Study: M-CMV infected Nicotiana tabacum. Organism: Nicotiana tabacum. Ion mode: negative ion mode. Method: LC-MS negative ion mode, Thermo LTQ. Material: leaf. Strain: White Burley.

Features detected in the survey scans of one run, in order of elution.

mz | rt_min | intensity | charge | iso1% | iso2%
631.2 | 5.79 | 1.4e3 | - | - | -
951.8 | 5.79 | 1.2e3 | - | - | -
871.6 | 5.79 | 3.8e3 | - | - | -
351.1 | 5.79 | 3.7e3 | - | - | -
527.6 | 5.79 | 3.6e3 | - | - | -
903.7 | 5.79 | 3.5e3 | - | - | -
731.0 | 5.79 | 3.4e3 | - | - | -
679.5 | 5.79 | 2.9e3 | - | - | -
906.3 | 5.79 | 2.4e3 | - | - | -
635.1 | 5.79 | 2.1e3 | - | - | -
441.3 | 5.79 | 7.9e2 | - | - | -
803.6 | 5.80 | 3.4e3 | - | - | -
629.6 | 5.80 | 3.1e3 | - | - | -
693.6 | 5.80 | 1.9e3 | - | - | -
314.3 | 5.80 | 1.9e3 | - | - | -
391.3 | 5.80 | 1.8e3 | - | - | -
368.4 | 5.80 | 1.8e3 | - | - | -
220.3 | 5.80 | 1.7e3 | - | - | -
849.5 | 5.80 | 1.7e3 | 1 | 53 | -
787.6 | 5.80 | 1.6e3 | - | - | -
927.0 | 5.80 | 1.5e3 | - | - | -
932.9 | 5.80 | 1.4e3 | - | - | -
198.2 | 5.80 | 1.1e3 | - | - | -
328.5 | 5.81 | 3.0e3 | - | - | -
796.8 | 5.81 | 2.8e3 | - | - | -
865.7 | 5.81 | 1.9e3 | - | - | -
886.4 | 5.81 | 1.8e3 | - | - | -
553.5 | 5.81 | 1.5e3 | - | - | -
754.7 | 5.81 | 9.9e2 | - | - | -
478.5 | 5.82 | 5.3e3 | 1 | 49 | -
907.8 | 5.82 | 4.4e3 | - | - | -
826.5 | 5.82 | 4.2e3 | - | - | -
562.7 | 5.82 | 4.0e3 | - | - | -
477.6 | 5.82 | 3.9e3 | - | - | -
429.1 | 5.82 | 3.2e3 | - | - | -
420.6 | 5.82 | 2.9e3 | - | - | -
852.1 | 5.82 | 2.8e3 | 1 | 86 | -
315.3 | 5.82 | 2.0e3 | - | - | -
547.6 | 5.82 | 2.0e3 | - | - | -
941.9 | 5.82 | 1.9e3 | - | - | -
507.6 | 5.82 | 1.7e3 | - | - | -
635.9 | 5.82 | 1.2e3 | - | - | -
462.5 | 5.82 | 8.7e2 | - | - | -
488.8 | 5.82 | 7.9e2 | - | - | -
398.9 | 5.83 | 4.3e3 | - | - | -
311.5 | 5.83 | 3.4e3 | - | - | -
675.8 | 5.83 | 2.7e3 | - | - | -
465.6 | 5.83 | 2.2e3 | - | - | -
305.4 | 5.83 | 1.6e3 | - | - | -
649.8 | 5.83 | 1.2e3 | - | - | -
893.0 | 5.83 | 1.1e3 | - | - | -
935.8 | 5.83 | 6.4e2 | - | - | -
709.0 | 5.83 | 2.2e3 | - | - | -
930.4 | 5.83 | 2.0e3 | - | - | -
690.6 | 5.83 | 1.8e3 | - | - | -
656.9 | 5.83 | 1.7e3 | - | - | -
189.1 | 5.83 | 1.4e3 | - | - | -
326.6 | 5.83 | 1.0e3 | - | - | -
434.5 | 5.84 | 2.3e3 | - | - | -
705.6 | 5.84 | 2.0e3 | - | - | -
435.4 | 5.84 | 1.6e3 | - | - | -
191.3 | 5.84 | 1.1e3 | - | - | -
469.7 | 5.84 | 8.8e2 | - | - | -
433.4 | 5.85 | 3.5e3 | - | - | -
710.3 | 5.85 | 2.7e3 | - | - | -
892.1 | 5.85 | 1.9e3 | - | - | -
144.3 | 5.85 | 1.9e3 | - | - | -
593.1 | 5.85 | 1.4e3 | - | - | -
172.3 | 5.85 | 1.4e3 | - | - | -
573.3 | 5.85 | 1.3e3 | - | - | -
499.4 | 5.85 | 9.1e2 | - | - | -
967.9 | 5.85 | 8.1e2 | - | - | -
514.3 | 5.85 | 4.1e3 | - | - | -
432.6 | 5.85 | 3.5e3 | - | - | -
714.7 | 5.85 | 3.2e3 | - | - | -
352.6 | 5.85 | 2.8e3 | - | - | -
689.6 | 5.85 | 2.7e3 | - | - | -
393.5 | 5.85 | 2.1e3 | - | - | -
688.7 | 5.85 | 2.1e3 | - | - | -
703.6 | 5.85 | 2.0e3 | - | - | -
707.6 | 5.85 | 1.5e3 | - | - | -
130.1 | 5.85 | 9.2e2 | - | - | -
504.6 | 5.85 | 8.4e2 | - | - | -
406.6 | 5.86 | 4.3e3 | - | - | -
662.8 | 5.86 | 3.9e3 | - | - | -
355.4 | 5.86 | 3.8e3 | - | - | -
827.6 | 5.86 | 3.7e3 | - | - | -
702.9 | 5.86 | 3.3e3 | - | - | -
689.2 | 5.86 | 2.9e3 | - | - | -
780.5 | 5.86 | 2.4e3 | - | - | -
424.6 | 5.86 | 2.3e3 | - | - | -
506.5 | 5.86 | 2.1e3 | - | - | -
626.7 | 5.86 | 1.7e3 | - | - | -
685.8 | 5.86 | 1.7e3 | - | - | -
691.5 | 5.86 | 1.3e3 | - | - | -
197.2 | 5.86 | 8.9e2 | - | - | -
169.1 | 5.86 | 8.8e2 | - | - | -
465.4 | 5.87 | 5.1e3 | 1 | 39 | -
683.8 | 5.87 | 3.0e3 | - | - | -
699.6 | 5.87 | 1.6e3 | - | - | -
443.3 | 5.87 | 1.5e3 | - | - | -
877.4 | 5.87 | 1.4e3 | - | - | -
670.7 | 5.88 | 4.1e3 | - | - | -
853.9 | 5.88 | 3.7e3 | - | - | -
697.6 | 5.88 | 3.2e3 | 1 | 63 | -
647.8 | 5.88 | 2.8e3 | - | - | -
862.2 | 5.88 | 2.4e3 | - | - | -
421.4 | 5.88 | 2.0e3 | - | - | -
917.9 | 5.88 | 1.8e3 | - | - | -
229.2 | 5.88 | 1.7e3 | - | - | -
696.8 | 5.88 | 1.3e3 | - | - | -
851.6 | 5.88 | 1.3e3 | - | - | -
692.8 | 5.88 | 9.5e2 | - | - | -
807.4 | 5.89 | 4.6e3 | - | - | -
485.4 | 5.89 | 3.1e3 | - | - | -
416.8 | 5.89 | 2.6e3 | - | - | -
369.5 | 5.89 | 2.6e3 | - | - | -
677.3 | 5.89 | 2.5e3 | - | - | -
690.2 | 5.89 | 1.6e3 | - | - | -
132.1 | 5.89 | 1.1e3 | - | - | -
535.5 | 5.89 | 9.3e2 | - | - | -
809.1 | 5.89 | 3.6e3 | - | - | -
863.5 | 5.89 | 2.2e3 | - | - | -
583.6 | 5.89 | 2.2e3 | - | - | -
895.6 | 5.89 | 1.7e3 | - | - | -
148.1 | 5.89 | 1.7e3 | - | - | -
633.1 | 5.89 | 1.5e3 | - | - | -
649.2 | 5.89 | 1.4e3 | - | - | -
271.5 | 5.89 | 1.2e3 | - | - | -
327.4 | 5.90 | 5.2e3 | - | - | -
830.3 | 5.90 | 5.1e3 | - | - | -
106.8 | 5.90 | 4.9e3 | - | - | -
787.9 | 5.90 | 4.1e3 | - | - | -
813.8 | 5.90 | 3.1e3 | - | - | -
717.0 | 5.90 | 2.8e3 | - | - | -
94.0 | 5.90 | 2.5e3 | - | - | -
684.8 | 5.90 | 1.2e3 | - | - | -
139.1 | 5.90 | 9.6e2 | - | - | -
595.6 | 5.91 | 2.9e3 | - | - | -
569.6 | 5.91 | 2.8e3 | - | - | -
663.8 | 5.91 | 2.3e3 | - | - | -
523.6 | 5.91 | 2.1e3 | - | - | -
413.4 | 5.91 | 1.9e3 | - | - | -
895.2 | 5.91 | 1.6e3 | - | - | -
323.4 | 5.91 | 1.4e3 | - | - | -
610.5 | 5.91 | 1.1e3 | - | - | -
415.4 | 5.91 | 1.0e3 | - | - | -
414.5 | 5.91 | 9.3e2 | - | - | -
807.1 | 5.92 | 4.5e3 | - | - | -
866.1 | 5.92 | 3.4e3 | - | - | -
371.1 | 5.92 | 2.9e3 | - | - | -
640.5 | 5.92 | 2.1e3 | - | - | -
636.5 | 5.92 | 1.8e3 | - | - | -
120.1 | 5.92 | 1.5e3 | - | - | -
491.5 | 5.92 | 1.3e3 | - | - | -
506.7 | 5.92 | 1.1e3 | - | - | -
855.5 | 5.92 | 5.2e3 | - | - | -
555.6 | 5.92 | 4.6e3 | - | - | -
867.0 | 5.92 | 4.0e3 | - | - | -
885.2 | 5.92 | 4.0e3 | - | - | -
372.4 | 5.92 | 3.1e3 | - | - | -
409.4 | 5.92 | 3.1e3 | - | - | -
848.0 | 5.92 | 3.1e3 | - | - | -
891.7 | 5.92 | 3.0e3 | 1 | 74 | -
339.5 | 5.92 | 2.8e3 | - | - | -
539.8 | 5.92 | 2.3e3 | - | - | -
786.7 | 5.92 | 2.0e3 | - | - | -
587.8 | 5.92 | 1.7e3 | - | - | -
934.3 | 5.92 | 1.1e3 | - | - | -
141.1 | 5.92 | 1.0e3 | - | - | -
621.6 | 5.92 | 7.5e2 | - | - | -
541.5 | 5.93 | 4.6e3 | - | - | -
814.5 | 5.93 | 4.4e3 | - | - | -
841.0 | 5.93 | 4.1e3 | - | - | -
134.3 | 5.93 | 3.4e3 | - | - | -
655.8 | 5.93 | 2.9e3 | - | - | -
665.8 | 5.93 | 2.7e3 | - | - | -
474.7 | 5.93 | 2.1e3 | - | - | -
677.6 | 5.93 | 2.0e3 | - | - | -
609.4 | 5.93 | 1.9e3 | - | - | -
933.7 | 5.93 | 1.6e3 | - | - | -
496.5 | 5.93 | 1.4e3 | - | - | -
649.7 | 5.93 | 1.2e3 | - | - | -
291.4 | 5.93 | 9.5e2 | - | - | -
689.7 | 5.93 | 8.3e2 | - | - | -
668.8 | 5.94 | 3.8e3 | - | - | -
876.8 | 5.94 | 3.1e3 | - | - | -
540.7 | 5.94 | 2.1e3 | - | - | -
425.5 | 5.94 | 1.9e3 | - | - | -
735.5 | 5.94 | 1.4e3 | - | - | -
550.7 | 5.94 | 1.3e3 | - | - | -
722.7 | 5.94 | 1.3e3 | - | - | -
212.4 | 5.94 | 1.1e3 | - | - | -
937.8 | 5.94 | 1.0e3 | - | - | -
197.2 | 5.94 | 9.4e2 | - | - | -
453.5 | 5.94 | 8.9e2 | - | - | -
780.7 | 5.95 | 4.4e3 | - | - | -
494.5 | 5.95 | 3.2e3 | - | - | -
598.6 | 5.95 | 2.5e3 | - | - | -
826.5 | 5.95 | 2.5e3 | - | - | -
